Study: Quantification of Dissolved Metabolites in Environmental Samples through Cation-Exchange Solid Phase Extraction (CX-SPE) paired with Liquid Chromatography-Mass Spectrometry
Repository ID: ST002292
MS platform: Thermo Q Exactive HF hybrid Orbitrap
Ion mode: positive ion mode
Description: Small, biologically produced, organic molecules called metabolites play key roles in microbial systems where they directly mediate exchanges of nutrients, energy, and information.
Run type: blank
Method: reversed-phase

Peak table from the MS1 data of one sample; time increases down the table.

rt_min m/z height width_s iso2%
0.62 112.018 4.9e5 2 -
0.62 178.991 2.7e5 1 -
0.62 196.017 1.6e5 2 -
0.62 152.995 1.2e5 2 -
0.63 123.044 3.6e5 2 -
0.63 210.058 2.4e5 2 -
0.63 228.232 9.5e4 3 -
0.63 223.097 8.8e4 2 -
0.63 203.007 3.8e5 2 -
0.63 413.267 3.0e5 3 -
0.63 262.898 1.5e5 1 -
0.63 181.072 9.9e4 2 -
0.63 261.904 8.7e4 1 -
0.64 152.036 4.9e5 2 -
0.64 110.009 4.3e5 2 -
0.64 303.884 4.3e5 1 -
0.64 169.978 4.1e5 2 -
0.64 192.062 3.2e5 2 -
0.64 184.986 2.4e5 2 -
0.64 141.983 2.3e5 1 -
0.64 238.999 2.0e5 2 -
0.64 182.033 1.9e5 2 -
0.64 251.940 1.4e5 2 -
0.64 176.972 1.4e5 2 -
0.64 148.977 1.3e5 2 -
0.64 169.046 1.2e5 1 -
0.64 284.879 1.0e5 2 -
0.64 186.981 9.5e4 2 -
0.64 100.025 9.4e4 2 -
0.64 278.900 8.7e4 1 -
0.64 130.017 8.0e4 1 -
0.64 141.955 3.2e5 3 -
0.64 276.913 3.2e5 2 -
0.64 298.886 3.2e5 3 -
0.64 222.879 2.6e5 3 -
0.64 232.990 2.3e5 2 -
0.64 186.965 1.9e5 3 -
0.64 121.958 1.5e5 2 -
0.64 180.951 1.4e5 2 -
0.64 275.920 1.3e5 2 -
0.64 259.951 1.3e5 2 -
0.64 182.948 1.3e5 2 -
0.64 356.844 1.2e5 2 -
0.64 123.955 1.2e5 2 -
0.64 105.963 1.1e5 2 -
0.64 330.903 9.8e4 1 -
0.64 267.918 9.7e4 2 -
0.64 169.960 8.8e4 2 -
0.64 176.962 8.1e4 1 -
0.65 149.953 4.1e5 2 -
0.65 272.872 3.1e5 2 -
0.65 272.945 2.9e5 2 -
0.65 151.950 2.5e5 2 -
0.65 241.971 2.4e5 3 -
0.65 204.957 2.2e5 2 -
0.65 274.868 1.9e5 2 -
0.65 317.930 1.8e5 2 -
0.65 153.949 1.7e5 2 -
0.65 262.916 1.5e5 1 -
0.65 167.963 1.5e5 2 -
0.65 168.954 1.3e5 3 -
0.65 222.889 1.2e5 2 -
0.65 340.932 1.1e5 2 -
0.65 350.875 9.2e4 1 -
0.65 180.904 9.0e4 3 -
0.65 303.915 8.1e4 2 -
0.65 332.827 7.8e4 1 -
0.65 138.907 7.6e4 1 -
0.66 193.974 4.2e5 2 -
0.66 206.894 3.1e5 2 -
0.66 350.888 2.7e5 2 -
0.66 348.878 2.7e5 2 -
0.66 126.944 2.2e5 3 -
0.66 213.976 2.1e5 3 -
0.66 197.981 2.0e5 3 -
0.66 172.928 1.9e5 3 -
0.66 238.977 1.8e5 3 -
0.66 274.881 1.7e5 1 -
0.66 340.859 1.5e5 2 -
0.66 210.906 1.5e5 2 -
0.66 170.962 1.5e5 3 -
0.66 96.922 1.4e5 2 -
0.66 318.915 1.3e5 2 -
0.66 284.897 1.2e5 2 -
0.66 280.890 1.2e5 2 -
0.66 264.890 1.2e5 1 -
0.66 406.837 1.1e5 1 -
0.66 312.889 1.1e5 2 -
0.66 354.900 1.1e5 1 -
0.66 161.983 1.1e5 2 -
0.66 193.131 1.1e5 3 -
0.66 416.865 1.0e5 1 -
0.66 277.930 1.0e5 2 -
0.66 192.940 1.0e5 2 -
0.66 342.856 9.5e4 1 -
0.66 408.846 9.4e4 1 -
0.66 209.942 8.8e4 2 -
0.66 252.046 4.3e5 2 -
0.66 206.931 4.2e5 3 -
0.66 278.893 4.1e5 2 -
0.66 356.910 3.9e5 2 -
0.66 284.910 3.9e5 2 -
0.66 360.917 3.8e5 2 -
0.66 198.957 3.5e5 3 -
0.66 232.908 3.5e5 3 -
0.66 300.896 3.0e5 2 -
0.66 319.940 3.0e5 1 -
0.66 428.904 2.9e5 2 -
0.66 232.897 2.8e5 2 -
0.66 152.947 2.8e5 2 -
0.66 200.953 2.5e5 3 -
0.66 488.873 2.5e5 1 -
0.66 346.881 2.2e5 2 -
0.66 251.953 2.2e5 1 -
0.66 342.869 2.1e5 2 -
0.66 418.875 2.1e5 1 -
0.66 208.891 2.0e5 2 -
0.66 274.919 1.7e5 1 -
0.66 344.866 1.6e5 1 -
0.66 496.892 1.6e5 1 -
0.66 284.901 1.4e5 2 -
0.66 308.903 1.4e5 1 -
0.66 300.905 1.4e5 2 -
0.66 414.868 1.4e5 1 -
0.66 148.935 1.3e5 2 -
0.66 232.918 1.3e5 2 -
0.66 290.867 1.3e5 2 -
0.66 486.863 1.2e5 1 -
0.66 387.928 1.2e5 1 -
0.66 276.879 1.1e5 1 -
0.66 211.960 1.1e5 3 -
0.66 358.907 1.1e5 2 -
0.66 172.978 1.1e5 6 -
0.66 199.939 1.1e5 3 -
0.66 186.912 9.2e4 2 -
0.66 170.958 9.1e4 2 -
0.66 309.911 8.7e4 2 -
0.66 342.906 8.6e4 1 -
0.66 253.910 8.6e4 2 -
0.66 240.916 8.2e4 1 -
0.66 482.857 8.1e4 2 -
0.66 263.953 7.9e4 2 -
0.66 340.897 7.7e4 1 -
0.66 185.961 7.7e4 2 -
0.67 157.047 4.9e5 3 -
0.67 498.902 4.3e5 1 -
0.67 144.063 4.2e5 2 -
0.67 128.069 4.0e5 2 -
0.67 140.068 2.6e5 2 -
0.67 424.897 2.6e5 1 -
0.67 513.121 2.5e5 1 -
0.67 120.003 2.5e5 2 -
0.67 304.895 2.5e5 1 -
0.67 354.895 2.3e5 2 -
0.67 310.913 1.9e5 1 -
0.67 422.882 1.8e5 1 -
0.67 368.883 1.6e5 1 -
0.67 266.944 1.4e5 3 -
0.67 196.961 1.2e5 3 -
0.67 511.111 1.1e5 3 -
0.67 304.059 1.1e5 2 -
0.67 372.882 1.0e5 1 -
0.67 124.898 9.5e4 2 -
0.67 234.894 8.7e4 1 -
0.67 244.924 8.3e4 1 -
0.67 289.960 7.9e4 3 -
0.67 174.938 7.9e4 1 -
0.67 152.029 3.3e5 3 -
0.67 126.895 1.1e5 2 -
0.68 185.042 5.0e5 3 -
0.68 337.878 3.0e5 1 -
0.68 212.981 1.7e5 3 -
0.68 198.965 1.3e5 3 -
0.68 334.885 1.2e5 2 -
0.68 166.916 9.4e4 4 -
0.68 496.865 4.8e5 1 -
0.68 802.034 3.6e5 1 -
0.68 581.843 3.5e5 1 -
0.68 504.831 3.4e5 1 -
0.68 353.920 3.3e5 2 -
0.68 223.960 3.1e5 3 -
0.68 325.925 2.9e5 2 -
0.68 268.943 2.9e5 2 -
0.68 364.904 2.7e5 1 -
0.68 343.966 2.6e5 2 -
0.68 279.926 2.6e5 1 -
0.68 258.989 2.2e5 2 -
0.68 376.887 2.2e5 2 -
0.68 180.894 2.2e5 4 -
0.68 427.861 2.1e5 1 -
0.68 240.948 2.1e5 2 -
0.68 589.809 2.0e5 1 -
0.68 342.883 2.0e5 2 -
0.68 438.898 2.0e5 2 -
0.68 350.850 1.9e5 2 -
0.68 312.903 1.8e5 2 -
0.68 155.970 1.7e5 3 -
0.68 265.872 1.7e5 2 -
0.68 291.909 1.6e5 2 -
0.68 254.915 1.6e5 1 -
0.68 887.012 1.5e5 1 -
0.68 393.915 1.5e5 1 -
0.68 346.925 1.4e5 2 -
0.68 351.982 1.4e5 5 -
0.68 520.806 1.3e5 1 -
0.68 227.926 1.2e5 2 -
0.68 257.906 1.2e5 2 -
0.68 495.881 1.1e5 1 -
0.68 210.964 1.1e5 2 -
0.68 125.939 1.0e5 1 -
0.68 269.927 8.4e4 1 -
0.69 103.956 5.2e5 2 -
0.69 397.909 5.0e5 2 -
0.69 526.838 4.8e5 2 -
0.69 717.056 4.3e5 2 -
0.69 123.965 4.1e5 2 -
0.69 148.993 3.6e5 2 -
0.69 611.816 3.0e5 1 -
0.69 163.133 2.3e5 34 -
0.69 457.834 2.2e5 2 -
0.69 542.812 1.9e5 1 -
0.69 479.825 1.9e5 1 -
0.69 410.903 1.9e5 1 -
0.69 156.077 1.9e5 2 -
0.69 309.870 1.8e5 1 -
0.69 380.872 1.8e5 2 -
0.69 546.098 1.7e5 2 -
0.69 233.971 1.7e5 1 -
0.69 295.894 1.7e5 1 -
0.69 139.915 1.6e5 1 -
0.69 92.071 1.6e5 2 -
0.69 374.893 1.5e5 2 -
0.69 648.053 1.2e5 1 -
0.69 413.883 1.1e5 2 -
0.69 352.925 9.6e4 2 -
0.69 431.903 8.5e4 1 -
0.69 103.051 5.0e5 3 -
0.69 271.905 4.8e5 2 -
0.69 150.093 3.7e5 2 -
0.69 445.947 3.3e5 2 -
0.69 157.170 3.1e5 2 -
0.69 182.970 3.0e5 2 -
0.69 114.072 2.9e5 1 -
0.69 461.120 2.8e5 2 -
0.69 203.053 2.4e5 2 -
0.69 175.119 2.4e5 2 -
0.69 372.856 2.3e5 2 -
0.69 478.098 2.1e5 2 -
0.69 136.062 2.0e5 4 -
0.69 563.075 1.8e5 2 -
0.69 530.925 1.7e5 1 -
0.69 379.150 1.7e5 3 -
0.69 147.040 1.6e5 2 -
0.69 497.095 1.3e5 2 -
0.69 289.916 1.2e5 1 -
0.69 175.058 1.1e5 2 -
0.69 631.075 1.1e5 1 -
0.69 205.068 1.0e5 3 -
0.69 626.062 9.8e4 1 -
0.69 267.947 9.5e4 2 -
0.69 227.916 9.5e4 2 -
0.70 120.066 4.5e5 2 -
0.70 148.060 4.5e5 2 -
0.70 147.076 3.6e5 3 -
0.70 393.120 3.3e5 3 -
0.70 133.061 3.2e5 2 -
0.70 227.954 3.1e5 4 -
0.70 96.081 2.6e5 3 -
0.70 268.981 2.2e5 2 -
0.70 130.050 2.0e5 2 -
0.70 163.071 1.9e5 2 -
0.70 144.066 1.9e5 3 -
0.70 210.076 1.9e5 1 -
0.70 217.082 1.5e5 6 -
0.70 105.066 1.5e5 2 -
0.70 291.965 1.3e5 2 -
0.70 289.971 1.3e5 2 -
0.70 351.927 1.1e5 2 -
0.70 113.108 1.0e5 2 -
0.70 168.033 9.5e4 4 -
0.70 192.087 8.8e4 4 -
0.70 162.076 4.3e5 3 -
0.70 132.066 3.2e5 5 -
0.70 119.045 3.2e5 4 -
0.70 337.153 2.9e5 3 -
0.70 365.106 2.8e5 3 -
0.70 400.222 2.5e5 3 -
0.70 254.009 2.0e5 3 -
0.70 166.107 2.0e5 4 -
0.70 103.087 1.9e5 3 -
0.70 131.045 1.7e5 4 -
0.70 541.084 1.7e5 2 -
0.70 179.012 1.7e5 4 -
0.70 175.071 1.6e5 3 -
0.70 374.195 1.5e5 3 -
0.70 95.024 1.3e5 3 -
0.70 139.050 1.2e5 4 -
0.70 181.061 1.2e5 2 -
0.70 287.968 1.2e5 5 -
0.70 194.102 9.7e4 2 -
0.70 160.072 9.4e4 2 -
0.70 205.082 8.6e4 5 -
0.70 262.926 8.1e4 3 -
0.71 95.019 4.7e5 5 -
0.71 146.081 4.5e5 2 -
0.71 113.035 3.4e5 4 -
0.71 90.092 3.3e5 2 -
0.71 160.108 3.2e5 2 -
0.71 177.087 2.7e5 2 -
0.71 195.077 2.5e5 2 -
0.71 157.061 2.2e5 4 -
0.71 456.107 1.9e5 4 -
0.71 222.999 1.9e5 4 -
0.71 203.103 1.5e5 6 -
0.71 190.107 1.4e5 7 -
0.71 360.150 1.3e5 3 -
0.71 252.144 1.2e5 4 -
0.71 174.076 1.0e5 8 -
0.71 264.025 9.4e4 2 -
0.71 126.066 9.4e4 2 -
0.71 191.066 7.9e4 3 -
0.71 191.103 7.6e4 2 -
0.71 176.092 2.8e5 5 -
0.71 142.098 2.6e5 2 -
0.71 231.043 2.5e5 4 -
0.71 120.102 2.1e5 3 -
0.71 115.051 1.9e5 7 -
0.71 276.975 1.9e5 2 -
0.71 205.118 1.8e5 3 -
0.71 267.989 1.2e5 2 -
0.71 117.103 1.2e5 6 -
0.71 248.059 1.2e5 4 -
0.71 375.038 1.1e5 1 -
0.71 214.253 8.5e4 4 -
0.72 127.050 4.3e5 5 -
0.72 201.976 3.2e5 2 -
0.72 246.007 2.8e5 2 -
0.72 170.081 2.5e5 4 -
0.72 158.081 2.0e5 4 -
0.72 163.017 1.5e5 3 -
0.72 192.123 1.4e5 5 -
0.72 186.185 1.4e5 35 -
0.72 301.158 1.3e5 1 -
0.72 203.971 1.2e5 2 -
0.72 196.170 1.2e5 2 -
0.72 176.959 1.1e5 7 -
0.72 200.147 1.1e5 3 -
0.72 110.097 1.0e5 3 -
0.72 119.086 9.1e4 8 -
0.72 201.087 8.6e4 6 -
0.72 124.100 7.6e4 2 -
0.72 143.082 4.2e5 4 -
0.72 146.081 4.0e5 1 -
0.72 133.052 3.1e5 4 -
0.72 185.944 2.6e5 2 -
0.72 173.092 2.3e5 8 -
0.72 171.040 1.9e5 4 -
0.72 232.096 1.5e5 1 -
0.72 206.102 1.2e5 5 -
0.72 235.169 9.5e4 11 -
0.72 214.907 7.6e4 3 -
0.73 202.014 5.0e5 6 -
0.73 171.076 1.8e5 7 -
0.73 181.646 1.5e5 2 -
0.73 530.190 1.3e5 2 -
0.73 170.092 1.1e5 4 -
0.73 247.129 1.1e5 5 -
0.73 151.112 9.3e4 9 -
0.73 187.071 8.8e4 7 -
0.73 203.066 7.9e4 2 -
0.73 274.122 5.3e5 3 -
0.73 124.087 4.0e5 5 -
0.73 216.096 3.8e5 43 -
0.73 91.055 3.1e5 7 -
0.73 178.998 2.5e5 6 -
0.73 137.971 2.3e5 6 -
0.73 214.017 1.9e5 4 -
0.73 186.022 1.5e5 4 -
0.73 142.086 1.3e5 2 -
0.73 271.038 1.2e5 6 -
0.73 125.096 1.1e5 13 -
0.73 176.034 1.1e5 2 -
0.73 221.154 1.0e5 6 -
0.73 169.122 9.7e4 12 -
0.73 220.954 8.7e4 2 -
0.74 119.992 3.8e5 2 -
0.74 100.937 3.6e5 4 -
0.74 261.981 2.5e5 4 -
0.74 144.138 1.6e5 7 -
0.74 153.055 1.4e5 29 -
0.74 238.965 1.2e5 3 -
0.74 150.965 1.2e5 4 -
0.74 128.057 1.1e5 2 -
0.74 129.091 1.1e5 11 -
0.74 241.002 1.0e5 4 -
0.74 97.029 9.4e4 8 -
0.74 192.069 3.0e5 4 -
0.74 216.033 2.2e5 3 -
0.74 168.025 2.1e5 6 -
0.74 170.096 1.8e5 12 -
